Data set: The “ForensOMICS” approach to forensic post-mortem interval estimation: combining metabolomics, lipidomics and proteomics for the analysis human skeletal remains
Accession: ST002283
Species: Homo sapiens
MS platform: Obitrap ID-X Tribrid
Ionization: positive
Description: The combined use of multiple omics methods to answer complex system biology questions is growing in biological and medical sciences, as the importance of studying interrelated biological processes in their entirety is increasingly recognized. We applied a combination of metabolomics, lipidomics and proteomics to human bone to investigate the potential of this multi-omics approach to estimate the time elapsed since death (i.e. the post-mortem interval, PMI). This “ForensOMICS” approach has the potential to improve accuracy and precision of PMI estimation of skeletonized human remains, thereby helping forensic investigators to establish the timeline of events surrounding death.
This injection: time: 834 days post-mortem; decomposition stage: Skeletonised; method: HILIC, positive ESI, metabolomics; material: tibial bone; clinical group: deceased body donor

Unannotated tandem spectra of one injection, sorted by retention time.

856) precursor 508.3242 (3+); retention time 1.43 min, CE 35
133.0853 / 100 | 173.4629 / 50 | 177.1111 / 43 | 221.1373 / 24 | 331.5686 / 26 | 378.6150 / 25 | 491.4282 / 94 | 588.4002 / 27 | 1079.4694 / 25 | 1301.6411 / 26

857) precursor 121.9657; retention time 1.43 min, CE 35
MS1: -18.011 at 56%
57.0398 / 93 | 74.9873 / 100 | 77.0112 / 83 | 94.0645 / 100 | 97.0953 / 98

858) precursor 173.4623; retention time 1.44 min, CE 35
55.3950 / 88 | 56.5092 / 100 | 73.8583 / 95 | 92.3530 / 96 | 92.6433 / 80 | 98.0030 / 92 | 101.7480 / 83 | 102.7237 / 83 | 142.3244 / 89 | 164.9840 / 83

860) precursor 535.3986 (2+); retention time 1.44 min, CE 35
133.0852 / 100 | 134.0881 / 25 | 147.3518 / 47 | 147.3616 / 62 | 147.3710 / 37 | 172.5250 / 26 | 173.4591 / 44 | 195.8598 / 29 | 354.6114 / 27 | 602.1274 / 30

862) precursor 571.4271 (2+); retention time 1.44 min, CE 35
133.0852 / 97 | 153.1849 / 17 | 173.4568 / 100 | 173.4663 / 57 | 177.1115 / 51 | 199.1243 / 28 | 336.0665 / 16 | 397.3093 / 16 | 765.6115 / 18 | 891.2618 / 18

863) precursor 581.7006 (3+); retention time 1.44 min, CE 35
173.4547 / 28 | 173.4638 / 100 | 177.1112 / 26 | 243.1510 / 16 | 281.2944 / 18 | 282.2781 / 55 | 299.3043 / 27 | 327.0416 / 15 | 537.5336 / 72 | 645.9083 / 16

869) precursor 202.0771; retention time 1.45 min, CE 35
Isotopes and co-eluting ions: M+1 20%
114.8749 / 3 | 147.1060 / 3 | 164.8613 / 3 | 176.8859 / 3 | 202.0768 / 100

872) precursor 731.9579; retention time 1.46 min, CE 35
89.0599 / 100 | 100.9145 / 21 | 104.9368 / 17 | 106.1268 / 18 | 133.0862 / 65 | 680.0483 / 20

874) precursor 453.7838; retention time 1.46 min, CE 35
87.0172 / 81 | 88.0605 / 100 | 121.1420 / 87 | 261.1993 / 79 | 316.7386 / 80 | 345.3853 / 98 | 345.8539 / 86

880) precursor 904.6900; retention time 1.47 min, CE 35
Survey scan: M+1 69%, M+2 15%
133.0852 / 75 | 181.0814 / 74 | 238.0947 / 72 | 239.1589 / 73 | 243.2696 / 80 | 255.8175 / 79 | 430.6502 / 100 | 546.7267 / 79 | 562.0129 / 73 | 625.5446 / 82

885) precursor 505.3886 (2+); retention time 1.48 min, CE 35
133.0852 / 100 | 173.4554 / 55 | 173.4649 / 83 | 177.1111 / 39 | 199.1245 / 24 | 221.1375 / 26 | 243.1497 / 22 | 362.2223 / 19 | 503.3053 / 26 | 591.3549 / 20

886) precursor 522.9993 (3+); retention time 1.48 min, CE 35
133.0854 / 33 | 173.4578 / 100 | 173.4663 / 31 | 177.1112 / 39 | 199.1239 / 15 | 221.1370 / 36 | 637.2330 / 15 | 908.0457 / 14 | 1276.1807 / 16 | 1297.2842 / 18

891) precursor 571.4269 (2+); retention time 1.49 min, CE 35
133.0851 / 100 | 173.4614 / 39 | 177.1109 / 41 | 221.1371 / 22 | 437.7763 / 17 | 530.2985 / 14 | 563.4158 / 24 | 683.2601 / 15 | 773.6279 / 14 | 828.9124 / 15

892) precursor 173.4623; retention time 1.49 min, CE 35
58.9906 / 92 | 69.0614 / 82 | 160.1824 / 81 | 161.0148 / 100

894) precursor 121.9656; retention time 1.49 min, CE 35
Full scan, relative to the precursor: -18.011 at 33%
52.6282 / 88 | 60.5446 / 82 | 69.7644 / 100 | 101.8755 / 84 | 108.5070 / 81 | 118.2906 / 86

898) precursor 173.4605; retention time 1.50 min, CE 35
60.9985 / 88 | 67.9857 / 93 | 101.1039 / 90 | 146.8708 / 100 | 158.1846 / 98 | 171.0494 / 88

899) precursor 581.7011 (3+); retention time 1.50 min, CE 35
173.4598 / 100 | 281.2942 / 21 | 282.2777 / 49 | 283.5703 / 14 | 299.3046 / 19 | 503.4625 / 12 | 537.5335 / 62 | 686.4361 / 12 | 726.3480 / 13 | 1433.7189 / 12

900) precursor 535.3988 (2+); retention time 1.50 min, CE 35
133.0853 / 100 | 147.3423 / 30 | 147.3514 / 37 | 147.3600 / 50 | 147.3702 / 47 | 173.4633 / 29 | 177.1115 / 39 | 259.4861 / 28 | 491.4294 / 48 | 958.2002 / 31

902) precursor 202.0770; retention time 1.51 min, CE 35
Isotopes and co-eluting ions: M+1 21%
83.9332 / 3 | 113.8946 / 3 | 130.0208 / 3 | 135.9608 / 3 | 158.8961 / 3 | 202.0766 / 100

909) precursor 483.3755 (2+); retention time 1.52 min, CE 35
133.0851 / 99 | 137.1962 / 20 | 168.9494 / 19 | 173.4561 / 92 | 173.4653 / 100 | 177.1111 / 31 | 263.8530 / 23 | 283.1739 / 36 | 407.8939 / 31 | 512.1552 / 26

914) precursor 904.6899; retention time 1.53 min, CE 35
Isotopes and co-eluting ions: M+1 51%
133.0850 / 100 | 135.9938 / 67 | 138.9278 / 74 | 259.0689 / 84 | 337.2474 / 94 | 434.8579 / 99

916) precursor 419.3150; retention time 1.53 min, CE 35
71.0852 / 86 | 84.1180 / 27 | 85.1007 / 39 | 112.0512 / 25 | 149.0227 / 100 | 227.1739 / 30 | 297.8166 / 33 | 374.0964 / 34

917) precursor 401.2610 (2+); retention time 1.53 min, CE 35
89.0592 / 55 | 133.0853 / 71 | 147.3498 / 70 | 147.3594 / 100 | 147.3677 / 51 | 147.3775 / 69 | 173.4577 / 92 | 173.4649 / 55 | 177.1113 / 58 | 637.8503 / 50

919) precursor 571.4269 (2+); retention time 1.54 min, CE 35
133.0852 / 100 | 173.4559 / 64 | 173.4654 / 78 | 177.1112 / 43 | 221.1376 / 19 | 607.4177 / 23 | 626.1024 / 20 | 854.6350 / 21 | 909.2980 / 21 | 1082.1364 / 26

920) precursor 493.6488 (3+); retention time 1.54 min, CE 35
133.0853 / 44 | 163.6782 / 12 | 173.4596 / 100 | 177.1109 / 17 | 221.1371 / 18 | 392.7014 / 12 | 653.1519 / 12 | 736.1113 / 12 | 740.7847 / 12 | 1148.1962 / 13

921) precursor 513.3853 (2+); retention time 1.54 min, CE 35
133.0853 / 32 | 173.4561 / 100 | 173.4657 / 89 | 177.1110 / 21 | 216.9567 / 16 | 249.9145 / 14 | 316.1193 / 18 | 362.0563 / 15 | 684.4641 / 17 | 781.8926 / 17

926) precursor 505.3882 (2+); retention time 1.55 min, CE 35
133.0853 / 65 | 173.4542 / 22 | 173.4630 / 100 | 177.1114 / 38 | 221.1378 / 21 | 293.6304 / 13 | 362.2212 / 39 | 408.5004 / 13 | 496.8769 / 13 | 501.2973 / 13

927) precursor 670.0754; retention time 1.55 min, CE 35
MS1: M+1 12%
89.0592 / 28 | 156.0436 / 27 | 378.0107 / 48 | 379.0106 / 32 | 396.0209 / 27 | 397.0195 / 22 | 518.0535 / 100 | 531.0365 / 23 | 536.0653 / 29 | 670.0770 / 98

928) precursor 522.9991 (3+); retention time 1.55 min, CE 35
133.0852 / 100 | 173.4615 / 39 | 177.1114 / 33 | 199.1243 / 35 | 221.1363 / 26 | 822.5043 / 27 | 922.1966 / 28 | 925.0859 / 25 | 1180.6534 / 29 | 1403.4622 / 28

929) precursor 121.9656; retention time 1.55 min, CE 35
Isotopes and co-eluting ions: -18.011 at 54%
51.8145 / 88 | 54.3385 / 94 | 68.5296 / 100 | 78.1491 / 99 | 79.9493 / 81 | 96.2529 / 95

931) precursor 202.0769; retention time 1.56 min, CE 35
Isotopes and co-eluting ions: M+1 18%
60.4307 / 3 | 73.7435 / 3 | 80.1445 / 3 | 91.2821 / 3 | 93.6415 / 3 | 113.6584 / 3 | 152.7119 / 3 | 173.4559 / 18 | 173.4657 / 17 | 202.0769 / 100

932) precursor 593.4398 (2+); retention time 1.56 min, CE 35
133.0853 / 24 | 173.4568 / 100 | 173.4667 / 49 | 177.1118 / 26 | 215.1029 / 16 | 245.2489 / 18 | 377.9345 / 15 | 456.6813 / 17 | 587.5416 / 16 | 806.3207 / 20

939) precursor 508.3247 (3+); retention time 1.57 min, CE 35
133.0852 / 74 | 173.4612 / 28 | 177.1108 / 34 | 180.0458 / 15 | 182.3583 / 15 | 239.1486 / 22 | 491.2905 / 52 | 491.4285 / 100 | 760.2117 / 18 | 763.0306 / 18

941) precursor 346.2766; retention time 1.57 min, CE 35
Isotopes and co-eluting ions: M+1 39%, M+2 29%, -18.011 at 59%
75.0257 / 54 | 91.1033 / 31 | 93.0363 / 100 | 117.0725 / 38 | 151.1693 / 31 | 286.2196 / 33 | 304.2295 / 93

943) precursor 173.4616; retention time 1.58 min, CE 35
56.6564 / 8 | 60.4266 / 11 | 70.0651 / 10 | 76.5006 / 9 | 88.8699 / 8 | 95.6811 / 9 | 105.6293 / 9 | 139.8340 / 9 | 173.4579 / 100

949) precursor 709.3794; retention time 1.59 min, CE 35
327.0792 / 12 | 383.1428 / 21 | 384.1462 / 20 | 439.2052 / 25 | 440.2087 / 33 | 495.2682 / 32 | 496.2714 / 68 | 552.3342 / 38 | 608.3966 / 54 | 664.4598 / 100

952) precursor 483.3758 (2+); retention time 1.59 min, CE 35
133.0853 / 100 | 147.3367 / 27 | 147.3557 / 55 | 147.3649 / 41 | 147.3742 / 27 | 173.4623 / 68 | 283.1747 / 42 | 417.7958 / 31 | 518.7269 / 30 | 648.6414 / 29

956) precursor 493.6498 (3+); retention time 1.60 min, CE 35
133.0851 / 25 | 173.4599 / 100 | 177.1106 / 15 | 262.5546 / 14 | 408.7860 / 17 | 486.0656 / 18 | 537.2036 / 16 | 694.9793 / 15 | 734.5900 / 14 | 975.6422 / 14

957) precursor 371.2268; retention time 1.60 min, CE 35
65.0873 / 75 | 79.9079 / 79 | 89.0594 / 100 | 176.8553 / 79 | 200.1972 / 84 | 268.2627 / 88 | 295.2782 / 94

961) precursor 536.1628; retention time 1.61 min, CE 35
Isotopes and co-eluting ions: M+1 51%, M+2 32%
73.0463 / 9 | 91.0567 / 9 | 149.0440 / 16 | 167.0545 / 19 | 281.0498 / 24 | 299.0604 / 100 | 344.9753 / 19 | 359.0275 / 11 | 415.0356 / 23 | 503.1060 / 22

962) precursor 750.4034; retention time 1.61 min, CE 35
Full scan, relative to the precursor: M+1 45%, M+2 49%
331.1437 / 2 | 471.1497 / 3 | 487.1801 / 3 | 495.2637 / 2 | 637.2827 / 2 | 653.3141 / 2 | 677.3138 / 2 | 693.3460 / 16 | 709.3773 / 100 | 750.4039 / 5

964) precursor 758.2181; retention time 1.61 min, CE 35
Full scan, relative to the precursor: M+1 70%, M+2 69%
149.0440 / 22 | 167.0545 / 19 | 225.0417 / 18 | 281.0500 / 22 | 299.0603 / 100 | 355.0687 / 22 | 359.0276 / 35 | 415.0358 / 20 | 429.0874 / 37 | 503.1063 / 32

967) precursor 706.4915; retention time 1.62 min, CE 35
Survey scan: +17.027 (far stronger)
120.9128 / 10 | 133.0860 / 10 | 327.0785 / 17 | 383.1428 / 31 | 439.2064 / 51 | 495.2686 / 100 | 551.3308 / 42 | 607.3948 / 69 | 646.3884 / 13 | 663.4568 / 76

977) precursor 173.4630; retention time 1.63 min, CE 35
60.9751 / 100 | 94.0237 / 93 | 109.0931 / 90 | 125.9934 / 99 | 148.0540 / 97

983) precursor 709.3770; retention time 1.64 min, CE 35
439.2058 / 5 | 440.2096 / 7 | 495.2687 / 7 | 496.2718 / 16 | 551.3312 / 5 | 552.3344 / 18 | 607.3941 / 10 | 608.3971 / 47 | 663.4569 / 5 | 664.4603 / 100

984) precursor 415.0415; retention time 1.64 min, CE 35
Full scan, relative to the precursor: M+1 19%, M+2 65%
88.0210 / 12 | 116.0521 / 63 | 128.1425 / 6 | 172.1145 / 32 | 229.9717 / 11 | 252.9878 / 2 | 277.9984 / 1 | 286.0349 / 3 | 339.0981 / 2 | 415.0414 / 100

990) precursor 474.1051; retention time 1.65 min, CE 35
116.0522 / 21 | 172.1146 / 26 | 173.1176 / 14 | 249.0666 / 8 | 250.0616 / 18 | 306.1229 / 10 | 361.1912 / 10 | 362.1898 / 36 | 418.2517 / 21 | 474.1042 / 100

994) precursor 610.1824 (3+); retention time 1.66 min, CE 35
239.0939 / 28 | 285.0085 / 23 | 285.2777 / 13 | 299.0605 / 27 | 343.3195 / 13 | 355.0689 / 100 | 415.0356 / 7 | 418.9941 / 11 | 593.4958 / 18 | 610.1811 / 53

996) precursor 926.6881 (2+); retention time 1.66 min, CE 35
170.4261 / 10 | 173.4584 / 100 | 173.4676 / 23 | 175.1321 / 14 | 345.4533 / 14 | 380.0291 / 11 | 433.2516 / 11 | 571.6091 / 12 | 1522.9993 / 11 | 1665.6732 / 12

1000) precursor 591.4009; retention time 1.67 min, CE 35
89.0592 / 90 | 106.9505 / 83 | 212.9981 / 94 | 331.1383 / 76 | 338.2317 / 100 | 364.6870 / 82 | 457.5574 / 82

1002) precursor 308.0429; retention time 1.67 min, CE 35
170.0992 / 10 | 180.0435 / 13 | 204.0867 / 72 | 218.0052 / 16 | 234.0355 / 11 | 242.9791 / 15 | 255.9879 / 11 | 284.0189 / 23 | 285.0265 / 100 | 308.0423 / 15

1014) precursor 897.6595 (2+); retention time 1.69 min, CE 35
173.4567 / 100 | 173.4662 / 64 | 341.5482 / 19 | 598.4886 / 25 | 599.5002 / 25 | 600.5035 / 73 | 725.0727 / 20 | 778.1857 / 19 | 925.8781 / 21 | 1233.3387 / 22

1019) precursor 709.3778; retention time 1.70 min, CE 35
327.0794 / 16 | 383.1430 / 31 | 384.1469 / 26 | 439.2056 / 34 | 440.2089 / 51 | 495.2683 / 45 | 496.2717 / 89 | 552.3345 / 48 | 608.3975 / 51 | 664.4602 / 100

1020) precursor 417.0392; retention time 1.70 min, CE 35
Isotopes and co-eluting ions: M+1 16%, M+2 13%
84.1070 / 2 | 86.9960 / 2 | 88.0209 / 20 | 116.0520 / 68 | 118.0480 / 6 | 128.1430 / 5 | 149.0223 / 3 | 172.1144 / 33 | 231.9693 / 8 | 417.0388 / 100

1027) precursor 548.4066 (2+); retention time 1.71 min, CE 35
117.0904 / 34 | 133.0852 / 100 | 173.4586 / 21 | 177.1111 / 45 | 221.1371 / 28 | 548.4036 / 20 | 740.4614 / 23 | 992.7413 / 98 | 993.7438 / 45 | 1078.7725 / 24

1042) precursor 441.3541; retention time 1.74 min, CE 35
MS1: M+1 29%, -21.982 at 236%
121.0599 / 79 | 125.1451 / 78 | 142.9380 / 99 | 169.9247 / 80 | 204.0117 / 100 | 391.0201 / 93 | 427.9457 / 88

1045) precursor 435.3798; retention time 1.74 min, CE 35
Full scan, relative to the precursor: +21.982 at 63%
68.0111 / 64 | 71.0850 / 85 | 85.1006 / 78 | 89.0592 / 100 | 128.1106 / 63 | 142.8305 / 71 | 370.9967 / 66 | 402.9863 / 67 | 416.2956 / 79 | 419.1113 / 77

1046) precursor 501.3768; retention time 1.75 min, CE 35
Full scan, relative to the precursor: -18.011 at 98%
125.0254 / 4 | 133.1005 / 13 | 168.1330 / 4 | 171.1007 / 5 | 402.3441 / 5 | 432.2939 / 4 | 473.7868 / 5 | 501.3752 / 100

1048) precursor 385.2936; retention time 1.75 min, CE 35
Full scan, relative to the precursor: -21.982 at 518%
89.9069 / 5 | 99.0404 / 5 | 104.9343 / 5 | 254.2470 / 8 | 269.7599 / 5 | 324.3246 / 7 | 385.2918 / 100

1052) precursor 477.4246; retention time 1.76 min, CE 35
89.0592 / 100 | 103.0459 / 34 | 352.7082 / 35 | 371.7298 / 34
